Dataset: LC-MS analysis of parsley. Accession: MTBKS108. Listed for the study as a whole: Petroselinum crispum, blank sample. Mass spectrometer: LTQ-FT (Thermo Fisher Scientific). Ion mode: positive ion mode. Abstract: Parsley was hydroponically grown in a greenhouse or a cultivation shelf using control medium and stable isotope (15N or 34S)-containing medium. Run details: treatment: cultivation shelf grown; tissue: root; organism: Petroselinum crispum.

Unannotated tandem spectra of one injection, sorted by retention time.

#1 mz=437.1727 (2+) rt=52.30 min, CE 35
# vs [>50%]
363.736 372.692
# s [20-50%]
427.436
# m [5-20%]
299.586 308.083 321.178 362.853 371.836 399.492 428.307 566.303
# w [<5%]
419.238 564.260 597.289

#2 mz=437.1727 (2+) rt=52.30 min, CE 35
# vs [>50%]
363.842 372.765
# s [20-50%]
428.301
# m [5-20%]
299.746 308.173 321.271 399.817
# w [<5%]
566.242

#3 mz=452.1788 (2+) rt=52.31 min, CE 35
# vs [>50%]
378.702 387.659 436.213
# s [20-50%]
308.166 371.751 414.711
# m [5-20%]
336.280 363.098 443.041 467.394 596.267
# w [<5%]
307.431 408.180 564.442

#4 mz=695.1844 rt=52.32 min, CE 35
# vs [>50%]
315.128 563.092
# m [5-20%]
299.143 316.156 564.175
# w [<5%]
447.209 609.064

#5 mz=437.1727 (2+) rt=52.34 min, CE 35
# vs [>50%]
363.671 372.665
# m [5-20%]
299.641 308.235 321.135 399.750 427.500 428.434 566.312
# w [<5%]
259.254 364.274 398.979 419.353 597.407

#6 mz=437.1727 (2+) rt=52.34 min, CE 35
# vs [>50%]
363.845 372.811
# m [5-20%]
299.712 308.142 321.168 399.718 428.157
# w [<5%]
321.791 400.365 428.873 566.234

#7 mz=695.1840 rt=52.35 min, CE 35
# vs [>50%]
315.117 563.112
# m [5-20%]
299.134 316.247 564.176
# w [<5%]
300.212 447.252

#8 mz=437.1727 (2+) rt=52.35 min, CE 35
# vs [>50%]
363.898 372.834
# m [5-20%]
299.689 308.138 321.373 399.749 428.402
# w [<5%]
300.355 364.885 400.429 566.293

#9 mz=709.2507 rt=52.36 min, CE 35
# vs [>50%]
691.542 692.459
# s [20-50%]
546.346 552.388 666.493 693.303
# m [5-20%]
207.180 405.451 563.415 564.470 634.423 647.505 675.413 678.779

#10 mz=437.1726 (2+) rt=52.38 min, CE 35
# vs [>50%]
363.671 372.637
# s [20-50%]
428.237
# m [5-20%]
299.550 308.125 321.125 399.528 427.293
# w [<5%]
419.349 564.277 566.268 597.305

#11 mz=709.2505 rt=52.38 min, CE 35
# vs [>50%]
322.147 691.375
# s [20-50%]
690.359
# m [5-20%]
207.235 307.341 310.072 323.235 340.245 401.231 579.555 647.437 664.299 665.335 679.310

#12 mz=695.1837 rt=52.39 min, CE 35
# vs [>50%]
315.138 563.101
# m [5-20%]
299.097 316.228 447.242 564.203
# w [<5%]
300.189

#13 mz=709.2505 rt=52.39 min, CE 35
# vs [>50%]
552.199 691.429 692.391
# s [20-50%]
546.328 666.386
# m [5-20%]
207.156 489.188 563.601 564.326 600.389 663.309 675.237 693.509 701.101

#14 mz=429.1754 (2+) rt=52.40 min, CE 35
# vs [>50%]
364.730 550.392
# s [20-50%]
179.052 308.177 420.240
# m [5-20%]
145.013 162.046 275.636 290.221 355.018 355.862 363.844 391.737 584.355

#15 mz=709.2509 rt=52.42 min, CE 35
# vs [>50%]
322.290 691.389
# s [20-50%]
207.012 310.227 340.118 679.359 690.264
# m [5-20%]
307.279 323.330 369.131 547.161 579.398 664.021 678.745

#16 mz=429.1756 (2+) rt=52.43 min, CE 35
# vs [>50%]
364.597 550.391
# s [20-50%]
308.095 420.133
# m [5-20%]
162.004 179.037 275.699 355.860 391.767 584.299
# w [<5%]
145.004 274.196 290.337 728.510

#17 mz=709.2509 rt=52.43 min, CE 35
# vs [>50%]
552.194 691.390 692.412
# s [20-50%]
564.311 666.417 675.235
# m [5-20%]
207.094 322.185 323.276 489.230 534.376 546.444 647.574 679.371

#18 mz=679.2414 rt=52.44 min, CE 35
# vs [>50%]
550.418 661.457
# s [20-50%]
339.246 635.391 660.689
# m [5-20%]
311.255 321.215 322.076 323.301 364.335 525.173 532.415 643.288 649.293

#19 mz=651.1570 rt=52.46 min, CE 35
# vs [>50%]
271.091 519.164
# m [5-20%]
433.168 565.183
# w [<5%]
403.176 473.344 475.216

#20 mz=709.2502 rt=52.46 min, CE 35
# vs [>50%]
322.256 691.514
# s [20-50%]
690.461
# m [5-20%]
207.120 310.359 323.277 340.128 369.194 547.281 579.227 647.235 664.480 679.058 683.841

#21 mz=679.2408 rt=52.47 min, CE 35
# vs [>50%]
550.431 661.388
# s [20-50%]
321.173 339.172 549.643 649.142 660.454
# m [5-20%]
322.222 325.178 437.196 525.347 613.168 643.275 662.612

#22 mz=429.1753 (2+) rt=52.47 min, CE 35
# vs [>50%]
364.660 550.332
# s [20-50%]
179.027 308.213 420.328
# m [5-20%]
145.034 275.706 277.199 354.879 355.747 411.373 419.721 584.218 728.453

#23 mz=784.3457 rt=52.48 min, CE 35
# vs [>50%]
752.284

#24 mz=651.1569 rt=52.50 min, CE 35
# vs [>50%]
271.075 519.237
# m [5-20%]
565.185
# w [<5%]
403.119 433.124 473.394 475.229

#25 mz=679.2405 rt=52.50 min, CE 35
# vs [>50%]
550.361 661.470
# s [20-50%]
323.160 339.107
# m [5-20%]
311.242 321.104 322.218 325.319 503.330 631.118 635.444 643.449 648.453 649.251

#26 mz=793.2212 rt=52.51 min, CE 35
# vs [>50%]
271.110 519.148
# m [5-20%]
545.185 774.414
# w [<5%]
433.154 475.202 520.149 775.425

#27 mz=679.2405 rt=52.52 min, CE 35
# vs [>50%]
550.330 661.275
# s [20-50%]
551.368 662.219
# m [5-20%]
321.202 323.327 324.233 339.227 443.754 516.915 635.362 643.411 649.071 650.113

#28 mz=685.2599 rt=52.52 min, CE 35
# vs [>50%]
641.384
# s [20-50%]
623.354 667.317
# m [5-20%]
556.293 564.289
# w [<5%]
378.370 538.324

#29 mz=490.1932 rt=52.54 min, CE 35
# vs [>50%]
225.112
# m [5-20%]
184.076 193.048 333.162 343.353 472.354 473.255 481.048
# w [<5%]
416.343 419.133 437.142 462.380 466.068 471.505

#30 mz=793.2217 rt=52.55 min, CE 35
# vs [>50%]
271.066 519.127
# m [5-20%]
433.092 545.320 774.343
# w [<5%]
272.001 467.325 527.234 756.232 775.369

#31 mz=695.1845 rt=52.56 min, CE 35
# vs [>50%]
315.125
# s [20-50%]
563.180
# m [5-20%]
299.113 516.443 565.342 676.544 677.374
# w [<5%]
447.295 512.333 517.527 519.207 566.362 609.164 650.218

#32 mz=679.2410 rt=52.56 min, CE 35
# vs [>50%]
550.387
# s [20-50%]
551.423 661.329 662.420
# m [5-20%]
321.089 323.271 339.221 436.296 443.236 517.231 649.055
# w [<5%]
326.178 503.119 635.438

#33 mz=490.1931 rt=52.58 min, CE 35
# vs [>50%]
225.035
# s [20-50%]
472.477
# m [5-20%]
169.067 183.989 193.093 333.175 454.904 471.744 473.259
# w [<5%]
343.363 395.207 416.420 419.209 437.111

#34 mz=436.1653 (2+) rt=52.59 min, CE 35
# vs [>50%]
371.676 427.247
# s [20-50%]
362.654
# m [5-20%]
308.102 398.690 564.197
# w [<5%]
320.210 363.276 389.680 417.294 418.405 724.350 742.303

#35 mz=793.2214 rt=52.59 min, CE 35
# vs [>50%]
271.097 519.124
# m [5-20%]
545.298 774.431
# w [<5%]
433.100 520.277 775.348

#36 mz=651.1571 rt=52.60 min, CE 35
# vs [>50%]
271.059 519.139
# s [20-50%]
272.180
# m [5-20%]
433.125 520.235 565.088
# w [<5%]
403.212 475.065 566.196

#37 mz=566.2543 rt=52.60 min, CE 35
# vs [>50%]
259.147 271.061
# s [20-50%]
274.102 388.236 433.095 491.258 548.343
# m [5-20%]
272.017 404.293 419.316 420.360 434.122 437.287 463.172

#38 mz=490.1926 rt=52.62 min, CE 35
# vs [>50%]
225.049
# m [5-20%]
184.066 193.161 333.208 419.160 472.414 473.261
# w [<5%]
168.869 454.875

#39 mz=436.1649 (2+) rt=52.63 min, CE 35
# vs [>50%]
371.698 427.267
# s [20-50%]
362.758 398.642
# m [5-20%]
308.210 564.253
# w [<5%]
298.754 320.218 389.809 417.243 418.337 613.360 724.344 742.367

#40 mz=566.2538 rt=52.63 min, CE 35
# vs [>50%]
259.161 271.060
# s [20-50%]
274.051 433.108 491.359 548.311
# m [5-20%]
272.164 388.355 419.310 420.262 434.157 437.274 463.307 547.460

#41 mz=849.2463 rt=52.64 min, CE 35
# vs [>50%]
519.148
# s [20-50%]
271.131 831.290
# m [5-20%]
433.192 583.184 787.299
# w [<5%]
565.244 601.261 797.250 812.947 830.174

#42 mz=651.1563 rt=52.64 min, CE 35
# vs [>50%]
271.105 519.174
# s [20-50%]
520.221
# m [5-20%]
272.165 565.157
# w [<5%]
433.140 475.032 566.155 633.312

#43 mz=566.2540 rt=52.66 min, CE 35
# vs [>50%]
259.177
# s [20-50%]
271.071 274.054 433.088 491.343 548.352
# m [5-20%]
272.172 388.291 419.322 437.385 463.308
# w [<5%]
420.344 428.398 434.180

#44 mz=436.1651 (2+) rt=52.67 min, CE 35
# vs [>50%]
371.678 427.277
# s [20-50%]
362.759 398.714
# m [5-20%]
308.107 320.136 564.266 742.277
# w [<5%]
130.013 282.721 389.905 404.573 613.307 724.347

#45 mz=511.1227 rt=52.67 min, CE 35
# vs [>50%]
467.274
# m [5-20%]
332.341 492.255
# w [<5%]
333.332 377.172 489.062 493.286 502.323

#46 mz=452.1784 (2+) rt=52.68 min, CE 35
# vs [>50%]
378.689 387.653 436.213
# s [20-50%]
371.652
# m [5-20%]
308.189 336.239 379.308 404.669 414.779 434.356 443.127 467.377
# w [<5%]
418.348 443.870

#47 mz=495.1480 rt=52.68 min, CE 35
# vs [>50%]
451.208
# m [5-20%]
247.056 409.319
# w [<5%]
227.117 271.116 433.237

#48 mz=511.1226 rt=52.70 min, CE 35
# vs [>50%]
467.142
# w [<5%]
286.936 389.349 425.217 465.331 492.430 493.268 494.291

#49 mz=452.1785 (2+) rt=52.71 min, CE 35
# vs [>50%]
378.760 387.683 436.234
# s [20-50%]
414.750
# m [5-20%]
308.258 371.712 434.344 442.999
# w [<5%]
288.395 327.545 336.234 341.612 398.725 596.313

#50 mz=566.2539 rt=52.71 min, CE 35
# vs [>50%]
259.167
# s [20-50%]
274.121 491.315 548.285
# m [5-20%]
260.214 388.251 419.389 463.274 492.375 549.323
# w [<5%]
205.173 272.137 420.321 437.293

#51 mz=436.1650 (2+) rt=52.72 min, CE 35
# vs [>50%]
371.807 427.382
# s [20-50%]
362.889 398.812
# m [5-20%]
282.746 308.168 320.295 564.252 742.247
# w [<5%]
130.019 298.895 417.265 428.340 724.306

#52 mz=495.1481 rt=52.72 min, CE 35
# vs [>50%]
451.351
# m [5-20%]
247.139 409.228
# w [<5%]
227.054 271.125

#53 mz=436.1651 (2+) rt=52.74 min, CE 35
# vs [>50%]
363.765 371.874 427.452
# s [20-50%]
362.959 372.720 398.972
# m [5-20%]
299.047 299.788 308.224 320.396 321.309 399.727 428.412 564.287

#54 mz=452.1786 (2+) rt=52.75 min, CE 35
# vs [>50%]
378.785 387.672 436.209
# s [20-50%]
308.158 414.795
# m [5-20%]
336.234 341.202 371.751 443.347 564.173 596.400
# w [<5%]
362.795 427.777 627.431

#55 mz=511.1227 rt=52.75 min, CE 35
# vs [>50%]
467.253
# m [5-20%]
492.330
# w [<5%]
425.366 474.384 493.475

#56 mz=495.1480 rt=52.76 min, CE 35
# vs [>50%]
451.262
# m [5-20%]
247.084 271.158 409.276
# w [<5%]
227.117 433.291

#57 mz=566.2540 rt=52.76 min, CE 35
# vs [>50%]
259.150
# s [20-50%]
274.115 491.298 548.295
# m [5-20%]
260.298 272.166 388.290 419.222 463.186 492.322 549.354
# w [<5%]
271.147 434.193 445.226

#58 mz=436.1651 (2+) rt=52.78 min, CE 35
# vs [>50%]
363.766 371.920 427.509
# s [20-50%]
362.941 372.698 398.974
# m [5-20%]
282.875 299.589 308.208 320.393 321.214 399.717 428.399 564.220

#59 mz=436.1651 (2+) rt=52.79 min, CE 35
# vs [>50%]
371.797
# s [20-50%]
362.906 398.850 427.221
# m [5-20%]
282.768 308.163 320.278 427.950 564.248 742.273
# w [<5%]
130.029 298.628 404.801 418.371

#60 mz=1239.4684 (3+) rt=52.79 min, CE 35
# vs [>50%]
1178.507
# s [20-50%]
1169.301 1185.089 1201.379 1224.224
# m [5-20%]
1163.377 1186.700 1192.196 1194.760 1195.421 1196.069 1200.614 1202.031 1752.969

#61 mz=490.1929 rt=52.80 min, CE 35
# vs [>50%]
225.043 226.061
# s [20-50%]
473.413
# m [5-20%]
183.807 193.154 231.106 344.245 420.229 429.317 445.200 448.078 474.554 481.997 482.799

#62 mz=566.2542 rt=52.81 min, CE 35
# vs [>50%]
259.170 274.031
# s [20-50%]
388.339 491.294 548.346
# m [5-20%]
260.280 271.136 272.159 419.237 420.291 437.319 463.134 492.326 549.337

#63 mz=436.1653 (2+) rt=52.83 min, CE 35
# vs [>50%]
363.766 371.894 427.512
# s [20-50%]
362.960 372.708 398.952
# m [5-20%]
299.642 308.146 320.326 321.242 399.698 428.396 564.225 565.268

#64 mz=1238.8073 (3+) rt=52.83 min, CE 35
# vs [>50%]
1178.615 1224.260
# s [20-50%]
1169.410 1185.339 1200.989 1201.713
# m [5-20%]
1147.229 1156.702 1177.921 1191.760 1195.440 1196.126 1752.995 1753.862

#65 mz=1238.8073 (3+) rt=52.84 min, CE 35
# vs [>50%]
1178.638 1201.689
# s [20-50%]
1185.016 1195.976 1224.472
# m [5-20%]
1156.851 1167.973 1169.118 1169.794 1186.141 1194.989 1206.633 1753.047 1754.022

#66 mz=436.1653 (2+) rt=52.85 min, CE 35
# vs [>50%]
371.794 427.379
# s [20-50%]
308.121 362.880 398.853 564.210
# m [5-20%]
282.803 298.798 320.295 414.254 742.251
# w [<5%]
129.963 418.448 565.262

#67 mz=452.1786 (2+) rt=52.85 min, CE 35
# vs [>50%]
378.855 387.876
# s [20-50%]
436.409
# m [5-20%]
308.169 414.892 596.296
# w [<5%]
336.133 341.337 363.226 371.680 379.844 435.525 443.939 564.221

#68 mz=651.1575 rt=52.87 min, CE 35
# vs [>50%]
271.068 519.167
# m [5-20%]
433.150 565.189
# w [<5%]
403.181 475.214

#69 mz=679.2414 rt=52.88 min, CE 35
# vs [>50%]
550.504 661.478
# s [20-50%]
311.104 339.205 660.642
# m [5-20%]
271.102 307.197 321.193 322.261 386.312 499.273 549.864 617.130 648.835

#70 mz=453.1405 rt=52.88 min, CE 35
# vs [>50%]
379.014
# s [20-50%]
379.750 388.037
# m [5-20%]
308.091 372.278 388.812 415.082 437.266
# w [<5%]
179.069 205.130 309.148 415.857 435.356 443.988

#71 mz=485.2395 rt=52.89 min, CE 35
# vs [>50%]
466.452 467.346
# s [20-50%]
306.341 334.341 476.011
# m [5-20%]
298.202 306.946 323.085 347.420 402.223 420.509 421.478 449.359 463.568

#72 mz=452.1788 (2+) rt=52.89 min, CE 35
# vs [>50%]
378.893 387.898
# s [20-50%]
414.954 436.383
# m [5-20%]
308.165
# w [<5%]
314.290 336.410 341.362 435.227 443.503 467.111 564.239 596.213 627.410

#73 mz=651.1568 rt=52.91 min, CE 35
# vs [>50%]
271.118 519.189
# m [5-20%]
433.195 565.163
# w [<5%]
403.246 475.181

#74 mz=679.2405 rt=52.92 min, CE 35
# vs [>50%]
550.409 661.337
# s [20-50%]
321.004 323.125 339.120 649.077 660.416
# m [5-20%]
310.109 311.072 354.987 532.204 564.395 643.448 662.364

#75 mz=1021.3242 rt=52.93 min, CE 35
# vs [>50%]
519.138 975.196
# s [20-50%]
957.224 1003.205
# m [5-20%]
813.293 939.147
# w [<5%]
339.087 379.228 561.262 691.297 709.229 727.319 751.107 921.323

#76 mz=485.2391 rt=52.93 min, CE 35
# vs [>50%]
219.194 467.421
# s [20-50%]
237.203 306.265 469.653
# m [5-20%]
163.001 263.051 270.214 411.676 441.284 448.704 474.769 475.570 476.342

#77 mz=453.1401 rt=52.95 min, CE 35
# vs [>50%]
379.121 379.775 388.394
# s [20-50%]
205.116
# m [5-20%]
308.135 337.372 372.161 372.780 435.287 436.517 437.349 444.246
# w [<5%]
309.095 310.110

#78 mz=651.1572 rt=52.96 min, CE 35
# vs [>50%]
271.061 519.146
# m [5-20%]
433.199 565.174
# w [<5%]
403.213 475.233 501.182 633.144

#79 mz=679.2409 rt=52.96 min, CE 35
# vs [>50%]
550.302 661.317
# s [20-50%]
339.144 649.184 660.520
# m [5-20%]
321.136 322.128 325.137 505.344 517.258 532.345 625.295 635.339 662.514

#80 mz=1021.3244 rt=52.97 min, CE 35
# vs [>50%]
519.125 975.288
# s [20-50%]
957.206
# m [5-20%]
727.267 813.111 939.339 1003.147
# w [<5%]
379.133 433.109 565.319 691.349 709.330 773.059 935.229

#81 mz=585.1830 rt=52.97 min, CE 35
# vs [>50%]
437.321 455.100 566.355 567.443
# s [20-50%]
259.164 348.935
# m [5-20%]
277.229 422.334 438.451 453.655 484.188 548.235 568.303 569.533

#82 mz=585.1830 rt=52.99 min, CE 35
# vs [>50%]
566.278 567.315
# s [20-50%]
437.259 455.368 568.234
# m [5-20%]
259.269 277.348 348.724 419.330 438.282 489.035 509.360 520.687 576.238

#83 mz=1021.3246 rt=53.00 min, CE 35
# vs [>50%]
975.184
# s [20-50%]
519.270 957.256
# m [5-20%]
813.297 939.339 1003.226
# w [<5%]
709.396 727.290

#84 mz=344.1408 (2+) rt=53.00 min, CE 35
# vs [>50%]
244.587 299.636 335.478
# m [5-20%]
129.990 257.634 283.656 308.130 312.616 325.284 558.372 566.265
# w [<5%]
279.648 280.626 321.153

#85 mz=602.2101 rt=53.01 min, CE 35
# vs [>50%]
452.974
# s [20-50%]
205.016
# m [5-20%]
327.166 345.125 363.015 380.891 583.408 584.408 585.079
# w [<5%]
247.059 566.364 593.067

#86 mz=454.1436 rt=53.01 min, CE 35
# vs [>50%]
379.875
# s [20-50%]
389.311 437.386
# m [5-20%]
205.121 206.124 308.132 310.215 337.315 373.044 380.811 415.702 416.495 435.311 436.212

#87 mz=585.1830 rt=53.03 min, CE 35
# vs [>50%]
566.424 567.421
# s [20-50%]
404.266 405.288 406.389 455.287 568.450
# m [5-20%]
337.115 419.300 437.393 438.462 541.656 548.314 575.790

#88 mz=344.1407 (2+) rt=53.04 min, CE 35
# vs [>50%]
244.570 299.591 335.488
# m [5-20%]
130.012 279.610 283.644 312.657 558.219 566.317
# w [<5%]
122.003 257.541 308.126 321.216 325.240

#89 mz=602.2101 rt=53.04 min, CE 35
# vs [>50%]
452.955
# s [20-50%]
204.998
# m [5-20%]
345.123 362.957 381.017 584.260 584.944
# w [<5%]
231.012 327.015 435.198 566.319 583.250

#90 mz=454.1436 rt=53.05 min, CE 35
# vs [>50%]
379.825
# s [20-50%]
388.778
# m [5-20%]
308.174 389.808 415.781 435.358 436.184 437.229 438.042
# w [<5%]
205.089 206.087 310.167 380.772 445.241

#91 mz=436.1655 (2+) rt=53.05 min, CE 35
# vs [>50%]
234.070 362.793 371.670 426.449
# s [20-50%]
235.186 308.116 310.194 311.306 398.656 427.255 564.337
# m [5-20%]
320.164 328.299 329.370
